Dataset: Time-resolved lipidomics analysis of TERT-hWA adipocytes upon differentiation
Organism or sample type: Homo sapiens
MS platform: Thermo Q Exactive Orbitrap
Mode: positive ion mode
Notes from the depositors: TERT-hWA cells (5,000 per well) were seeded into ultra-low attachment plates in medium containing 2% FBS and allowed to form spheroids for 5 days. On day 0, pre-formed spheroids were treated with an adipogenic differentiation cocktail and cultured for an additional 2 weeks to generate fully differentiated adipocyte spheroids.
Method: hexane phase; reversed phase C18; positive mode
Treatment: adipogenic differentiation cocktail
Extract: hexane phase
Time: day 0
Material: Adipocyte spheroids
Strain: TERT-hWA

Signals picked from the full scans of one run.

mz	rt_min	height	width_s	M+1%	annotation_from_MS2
255.0590	9.13	2.4e5	195	-
754.5052	9.13	2.1e5	11	62
924.2714	9.17	3.7e5	11	82
652.4499	9.26	2.5e5	11	43
586.4235	9.35	5.2e5	13	41
569.4001	9.35	4.2e5	11	43
614.4576	9.35	3.4e5	13	43
616.4368	9.44	4.2e6	13	43
609.3349	9.44	8.9e5	13	38
760.2016	9.44	3.0e5	13	-
761.2023	9.44	2.4e5	11	70
571.3789	9.48	4.6e6	13	44
547.4002	9.48	4.0e6	13	35
569.3819	9.48	2.8e6	13	36
592.4580	9.48	1.4e6	13	37
588.4056	9.48	1.2e6	13	39
593.3609	9.48	8.5e5	13	45
585.3560	9.48	6.8e5	13	32
738.5229	9.48	3.2e5	11	53
647.4231	9.48	3.1e5	11	42
544.4581	9.48	2.5e5	16	31	C31H58O6 [M+NH4]+
700.2351	9.53	7.5e5	13	60
536.1663	9.66	2.1e6	19	49
514.3085	10.20	1.8e6	16	38
1070.6521	10.20	6.1e5	11	79
1047.5763	10.20	5.1e5	11	79
513.3009	10.20	4.7e5	11	-
1042.6207	10.20	3.9e5	11	73
1063.5504	10.20	3.7e5	11	72
558.3587	10.20	2.8e5	11	46
998.2904	10.20	2.3e5	11	91
301.1413	10.33	7.7e5	297	19
335.1256	10.33	5.0e5	332	-
808.5520	10.33	3.6e5	19	54
531.4866	10.33	2.3e5	13	31
509.5050	10.38	5.4e5	19	37	C32H65N2O2+
553.4237	10.38	3.2e5	37	38
571.3790	10.42	2.0e6	13	44
616.4369	10.42	7.5e5	13	42
588.4057	10.42	6.1e5	13	39
383.2046	10.42	3.8e5	319	19	C18H32NaO7+
376.3959	10.46	7.3e5	16	31
658.5202	10.51	2.0e6	13	48
630.4889	10.51	1.1e6	13	45
393.3155	10.51	7.0e5	13	33
531.4418	10.51	5.0e5	24	36
337.2528	10.51	2.3e5	11	-
492.4420	10.55	7.4e5	13	36	C31H58NO3+
497.3974	10.55	6.1e5	13	35
369.3520	10.55	4.8e5	16	27
524.5047	10.55	3.6e5	11	38	C33H65NO3 [M+H]+
546.4867	10.55	3.5e5	13	38
513.3714	10.60	1.3e6	13	34
853.3791	10.60	5.5e5	11	55
717.4517	10.60	3.2e5	13	55
576.4994	10.60	2.2e5	35	-
563.4670	10.73	7.7e5	13	38	C35H63O5+
585.4491	10.73	2.8e5	11	-
608.5261	10.73	2.8e5	11	-
604.3816	10.73	2.2e5	13	-
580.4939	10.77	2.8e5	16	39	C35H66NO5+
663.4540	10.82	1.3e8	14	46	Tris(2,4-di-tert-butylphenyl)phosphate, C42H63O4P [M+H]+
680.4801	10.82	1.2e8	14	47
708.5112	10.82	5.7e7	16	49
685.4351	10.82	2.4e7	22	47
764.5737	10.82	1.5e7	14	51
723.5098	10.82	6.0e6	14	50
750.5578	10.82	5.2e6	16	58
736.5422	10.82	3.3e6	16	45
726.4616	10.82	2.2e6	16	50
694.4956	10.82	2.1e6	16	39
778.5905	10.82	1.2e6	14	49
753.4233	10.82	6.4e5	14	49
607.3906	10.82	3.9e5	8	27
745.4914	10.82	3.4e5	16	55
821.4104	10.82	3.2e5	14	44
721.5075	10.82	3.2e5	19	-
743.3918	10.82	2.1e5	14	-
701.4093	10.87	4.4e6	24	47
722.5282	10.87	6.8e5	19	-
784.5262	10.87	5.4e5	16	54
796.5631	10.87	4.2e5	16	54
792.6059	10.87	3.8e5	16	57
793.5392	10.87	2.1e5	14	-
610.1844	10.91	7.3e6	13	54
1075.7123	10.91	2.7e5	24	73
629.4570	11.09	6.2e5	14	46
731.4675	11.23	3.0e5	14	50
537.3957	11.27	7.9e5	13	35
532.4405	11.27	4.8e5	13	26
560.4720	11.27	2.3e5	13	-
560.5021	11.32	3.2e6	16	37
538.5203	11.32	2.5e6	16	40	Cer 34:1;O2, C34H67NO3 [M+H]+
520.5094	11.32	4.3e5	13	36	Cer 34:1;O2, C34H67NO3 [M+H-H2O]+
576.4764	11.32	2.5e5	16	35
324.2172	11.36	7.4e5	129	-	C18H30NO4+
520.4737	11.58	3.0e5	13	35	Cer 33:3;O2, C33H61NO3 [M+H]+
715.4729	11.76	4.3e5	13	55
634.5413	11.76	2.4e5	13	43
537.5363	11.89	1.2e7	16	37
559.5180	11.89	6.8e6	19	38
582.5939	11.89	4.6e6	16	40
638.6566	11.89	5.8e5	16	49
575.4920	11.89	5.5e5	16	38
540.5344	11.89	4.3e5	13	36
562.5171	11.89	4.2e5	16	43
624.6410	11.94	2.4e5	16	44
684.2037	12.03	9.8e6	16	64
632.5046	12.03	3.1e6	13	46
660.5357	12.03	1.7e6	13	46
653.4339	12.03	1.5e6	13	48
637.4597	12.03	7.5e5	13	47
615.4757	12.03	2.2e5	13	51
574.5179	12.07	3.2e5	13	36
552.5360	12.07	2.3e5	13	47
722.5151	12.16	3.4e6	13	54
727.4702	12.16	2.3e6	13	53
750.5461	12.16	1.3e6	13	57
705.4884	12.16	6.7e5	13	55
743.4441	12.16	6.7e5	13	50
679.4318	12.25	6.4e5	13	51
717.3877	12.25	2.3e5	13	43
715.4731	12.25	2.2e5	13	60
724.4895	12.29	4.5e5	13	49
744.1707	12.34	3.9e5	16	74
624.2373	12.56	3.7e6	16	59
548.5049	12.56	6.5e5	16	40
569.4343	12.56	5.2e5	16	39
666.5317	12.56	4.6e5	16	45
671.4870	12.56	4.4e5	16	43
576.5360	12.56	3.2e5	19	-
372.0664	12.56	2.6e5	525	-
374.0634	12.56	2.6e5	131	-
255.0590	12.65	2.3e5	126	-
610.5406	12.83	6.5e6	16	39
605.5854	12.83	4.1e6	14	38
436.3428	12.83	1.7e6	371	28
626.5144	12.83	1.3e6	16	38
633.6165	12.83	5.6e5	14	42
609.5344	12.83	4.4e5	16	-
570.5473	12.83	4.0e5	16	39
717.5648	12.83	3.6e5	19	50
604.5793	12.83	2.9e5	11	-
712.6094	12.83	2.8e5	19	42
529.4625	12.83	2.2e5	13	-
358.2016	12.87	6.1e5	376	-
588.5336	12.87	4.3e5	16	38
566.5517	12.87	3.4e5	16	40
579.4182	12.96	2.4e5	21	40
563.4442	13.01	1.2e6	19	43
586.5203	13.01	4.8e5	21	43
533.4579	13.01	2.1e5	16	-
558.4882	13.05	1.6e6	19	37
369.3518	13.05	1.0e6	19	27
775.5301	13.05	2.5e5	19	51
548.5399	13.10	9.3e5	21	35
1078.9754	13.10	2.8e5	11	-
548.5739	13.10	2.7e5	11	-
770.8517	13.10	2.2e5	972	-
548.5046	13.14	2.3e8	16	38	C35H66NO3+
576.5352	13.14	2.5e7	19	42
569.4334	13.14	1.6e7	27	38
553.4591	13.14	8.9e6	19	40
475.4152	13.14	8.1e6	16	37
531.4782	13.14	3.5e6	16	42
562.5198	13.14	1.8e6	19	36
419.3522	13.14	1.8e6	16	31	C27H47O3+
703.4723	13.14	1.0e6	13	53
407.2947	13.14	7.4e5	13	30
492.4413	13.14	7.2e5	16	39	C31H58NO3+
590.5520	13.14	4.6e5	19	35
804.5922	13.14	4.0e5	13	66
535.4743	13.14	2.8e5	13	39
647.4103	13.14	2.6e5	13	-
758.2222	13.23	6.8e6	14	70
599.4648	13.37	2.3e5	14	-
734.4788	13.42	6.3e5	13	52
716.4680	13.42	4.2e5	16	36
762.5101	13.42	4.1e5	13	56
717.4507	13.42	2.2e5	19	58
738.5468	13.46	2.5e5	14	48
743.5019	13.46	2.4e5	14	50
565.5676	13.50	6.6e6	19	40	C36H73N2O2+
587.5493	13.50	3.7e6	19	39
610.6254	13.50	1.9e6	19	41
643.5279	13.50	6.1e5	16	48
638.5726	13.50	4.8e5	16	42	C39H76NO5+
666.6881	13.50	3.6e5	19	57
603.5228	13.50	3.0e5	19	41
662.5730	13.55	2.9e5	16	43
617.5125	13.60	6.2e5	16	41
612.5573	13.60	3.9e5	16	46	DG 34:1, C37H70O5 [M+NH4]+
667.5282	13.60	3.8e5	16	55
529.4627	13.68	6.9e5	16	39
591.4968	13.77	2.5e5	16	37
698.2559	13.86	6.8e6	16	67
538.3817	14.09	2.8e5	16	55
351.0997	14.35	3.4e5	441	22
832.2410	14.40	2.4e6	16	78
429.2409	14.40	9.4e5	231	26
685.4367	14.40	4.9e5	35	46
317.1153	14.40	2.3e5	441	-
647.4595	14.44	8.1e7	16	46
701.4096	14.44	4.6e5	19	46
780.5933	14.49	1.6e6	14	56
785.5482	14.49	9.7e5	14	54
801.5227	14.49	8.7e5	14	51
808.6247	14.49	8.7e5	14	60
868.5887	14.67	9.1e5	14	67
873.5438	14.67	5.5e5	14	60
896.6201	14.67	2.1e5	14	62
778.5782	14.76	5.6e6	13	58
806.6092	14.76	2.3e6	13	59
783.5332	14.76	2.3e6	13	62
799.5073	14.76	1.5e6	13	54
761.5520	14.76	3.5e5	13	56
772.2747	14.98	3.0e6	13	76
593.5988	15.03	1.3e6	19	43
645.5438	15.03	3.1e5	16	40
615.5807	15.07	7.5e5	19	44
638.6569	15.07	3.4e5	21	45
619.5281	15.21	2.2e5	16	40
670.6119	15.25	9.6e5	16	48
648.6300	15.25	6.8e5	13	48	Cer 42:2;O2, C42H81NO3 [M+H]+
906.2608	15.38	8.4e5	16	85
572.5052	15.38	2.4e5	13	42
783.5336	15.56	2.3e5	14	62
644.5964	15.74	8.2e5	16	45
622.6145	15.74	6.3e5	16	44	Cer 40:1;O2, C40H79NO3 [M+H]+
798.6257	15.88	5.4e5	13	46
803.5803	15.88	3.5e5	13	63
751.6246	15.97	2.8e6	16	54
773.6064	15.97	1.6e6	16	54
796.6824	15.97	9.3e5	16	54
733.6136	15.97	4.7e5	16	56
846.2937	16.01	6.0e5	14	76
799.5073	16.06	4.5e5	13	60
778.5779	16.06	4.4e5	16	63
783.5333	16.06	4.0e5	13	55
980.2797	16.28	6.8e5	13	93
658.6120	16.32	2.2e5	13	41
529.4627	16.42	5.0e5	19	45
669.5441	16.46	3.9e5	19	47
664.5886	16.46	2.3e5	19	42
672.6275	16.95	1.9e6	16	49
650.6457	16.95	1.3e6	16	48	Cer 42:1;O2, C42H83NO3 [M+H]+
1054.2981	17.13	7.2e5	13	99
836.6561	17.13	5.0e5	16	65
926.6669	17.22	1.3e7	16	70
931.6219	17.22	8.4e6	16	67
947.5956	17.22	4.5e6	16	67
954.6975	17.22	3.8e6	16	70
940.6820	17.22	4.2e5	13	67
1010.7604	17.22	3.3e5	13	69
996.7484	17.22	2.2e5	13	78
1012.6953	17.40	4.3e5	13	74
1003.6591	17.58	2.4e5	16	79
982.7299	17.66	3.1e5	19	75
885.6740	17.71	3.2e5	13	57
880.7187	17.71	2.6e5	16	62
1128.3180	17.93	6.9e5	16	103
982.7297	18.42	7.8e5	19	71
393.2993	18.73	3.1e5	207	-
982.7299	18.95	4.3e5	16	74
987.6852	18.95	2.3e5	16	79
1072.7407	19.13	2.0e6	13	80
1077.6958	19.13	1.0e6	13	81
1093.6699	19.13	5.8e5	13	85
1100.7716	19.13	4.1e5	16	80
731.5981	19.17	3.5e5	13	51
1128.8037	19.26	2.4e5	19	84
1133.7588	19.30	2.1e5	16	68
1130.8186	19.39	1.0e6	13	78
255.0590	19.66	3.0e5	436	-
927.7420	19.97	2.1e5	19	70
955.7733	20.23	3.5e5	16	64	C61H104NaO6+
950.8181	20.23	3.5e5	19	70	TG 58:7, C61H104O6 [M+NH4]+
929.7578	20.37	5.8e5	19	61	C59H102NaO6+
924.8023	20.37	5.5e5	21	66	TG 56:6, C59H102O6 [M+NH4]+
905.7565	20.54	5.2e5	16	66
898.7872	20.54	2.8e5	27	59
900.8013	20.63	1.0e6	19	57
829.7986	20.68	7.8e7	13	56
834.7533	20.68	2.2e7	16	54
857.8290	20.68	4.4e6	16	56
850.7272	20.68	3.9e6	22	54
913.8917	20.68	9.3e5	16	62
848.7697	20.68	8.5e5	27	58	TG 50:2, C53H98O6 [M+NH4]+
843.8129	20.68	7.9e5	13	66
902.7413	20.68	6.5e5	16	68
570.5473	20.68	6.1e5	13	36
899.8763	20.68	5.0e5	16	60
885.8602	20.68	4.5e5	16	58
871.8463	20.68	3.7e5	16	49
945.8815	20.68	3.2e5	13	49
856.8233	20.68	2.8e5	16	-
827.7864	20.68	2.2e5	11	-
828.7922	20.72	4.9e6	16	-
833.7473	20.72	1.4e6	19	-
874.7853	20.72	1.4e6	19	60
829.8641	20.72	3.8e5	16	51
849.7209	20.72	2.8e5	19	-
879.7412	20.76	5.3e5	38	58
702.8644	20.76	3.2e5	1034	-
822.7547	20.81	3.2e5	27	64
730.5838	20.81	2.9e5	16	38
853.7268	20.86	4.6e5	35	49
735.5393	20.86	2.1e5	16	60
634.8770	20.95	4.5e5	1036	-
862.7864	21.13	3.0e5	24	61
351.0996	21.13	2.4e5	101	-
867.7423	21.13	2.4e5	24	55
952.8339	21.44	2.8e5	16	71	TG 58:6, C61H106O6 [M+NH4]+
957.7897	21.44	2.1e5	16	65
902.8181	21.48	3.6e6	19	64	TG 54:3, C57H104O6 [M+NH4]+
907.7735	21.48	2.6e6	19	65	C57H104O6 [M+Na]+
923.7472	21.48	7.0e5	16	62
930.8488	21.48	2.2e5	19	62
931.7736	21.53	2.9e5	21	71
926.8180	21.57	3.8e5	19	60	TG 56:5, C59H104O6 [M+NH4]+
876.8025	21.62	3.3e6	19	63	TG 52:2, C55H102O6 [M+NH4]+
897.7317	21.62	5.6e5	21	64
881.7577	21.66	2.4e6	21	61	C55H102O6 [M+Na]+
850.7869	21.84	1.8e6	19	57
855.7422	21.84	1.3e6	19	58
871.7162	21.84	3.1e5	19	62
928.8338	21.97	2.2e5	21	67
824.7710	22.10	3.1e5	16	63
829.7275	22.10	2.6e5	16	54
429.2408	22.15	5.3e5	104	-
890.8184	22.15	3.1e5	21	62	TG 53:2, C56H104O6 [M+NH4]+
895.7734	22.15	2.7e5	18	56
569.4339	22.28	5.2e5	101	37
255.0590	22.32	3.0e5	101	-
869.7577	22.37	2.5e5	16	54
864.8025	22.50	3.3e5	24	58	TG 51:1, C54H102O6 [M+NH4]+
760.8230	22.50	2.2e5	1072	-
930.8486	22.55	2.6e5	35	63
478.8445	22.55	2.6e5	410	-
361.2225	22.59	4.4e5	747	18	Tributyl citrate, C18H32O7 [M+H]+
703.7096	22.59	3.3e5	19	45
284.9104	22.59	3.3e5	1188	-
696.6072	22.59	3.1e5	29	55
363.2532	22.59	2.2e5	610	-
259.2422	22.59	2.2e5	13	-
342.8691	22.59	2.1e5	1301	-
412.8537	22.59	2.1e5	1159	-
838.7868	22.59	2.1e5	16	55
369.3519	22.63	9.3e7	16	29
675.6784	22.63	1.9e7	16	49
391.2847	22.63	1.1e7	613	28
904.8332	22.63	3.5e6	16	63	TG 54:2, C57H106O6 [M+NH4]+
680.6336	22.63	2.6e6	19	46
1026.9962	22.63	1.8e6	16	82
674.6721	22.63	1.2e6	16	-
371.3160	22.63	8.5e5	784	30	C22H43O4+
419.3160	22.63	7.7e5	59	30	C26H43O4+
566.8895	22.63	6.7e5	1077	-
386.3783	22.63	6.5e5	16	38
556.8608	22.63	4.8e5	953	-
447.3473	22.63	3.2e5	104	26
550.5113	22.63	3.1e5	608	-
257.2265	22.63	3.1e5	16	-
410.8568	22.63	2.8e5	1306	-
692.8357	22.63	2.8e5	953	-
287.2734	22.63	2.6e5	13	-
658.6520	22.63	2.3e5	16	48
459.3029	22.63	2.2e5	605	26
490.8700	22.63	2.1e5	1202	-
430.9144	22.68	1.5e6	1079	-
498.9020	22.68	9.6e5	1079	10
909.7888	22.68	5.9e5	27	67
354.2855	22.68	4.4e5	757	-
624.8482	22.68	3.5e5	1192	-
283.2635	22.72	4.3e5	1263	-	C18H35O2+
388.3427	22.72	3.1e5	869	-
546.8320	22.72	2.2e5	381	-
878.8180	22.86	2.3e6	19	62	TG 52:1, C55H104O6 [M+NH4]+
883.7733	22.90	1.0e6	19	62	C55H104O6 [M+Na]+
852.8026	23.13	3.9e5	19	56
857.7577	23.13	2.9e5	16	52
429.2409	23.35	5.1e5	247	-
906.8525	23.83	3.3e5	16	64	TG 54:1, C57H108O6 [M+NH4]+
911.8053	23.83	2.4e5	19	66
570.4373	24.50	2.1e5	245	-
351.0997	24.68	2.2e5	247	-
569.4341	25.03	5.2e5	250	-
548.5047	26.89	3.8e6	610	-	C35H66NO3+
267.1958	26.98	3.2e5	935	17
556.4428	27.02	2.3e5	1153	-
549.5081	27.07	1.5e6	608	-
475.4155	27.07	2.3e5	427	-
438.3796	27.24	5.9e5	1252	-	C23H52NO6+
393.2898	27.24	2.4e5	270	-
251.0005	27.24	2.2e5	768	-
493.4090	27.24	2.1e5	621	-
314.1471	27.33	7.0e5	792	-
545.3400	27.33	3.9e5	653	-
271.1461	27.38	4.3e5	731	-
251.0471	27.42	4.5e5	877	-
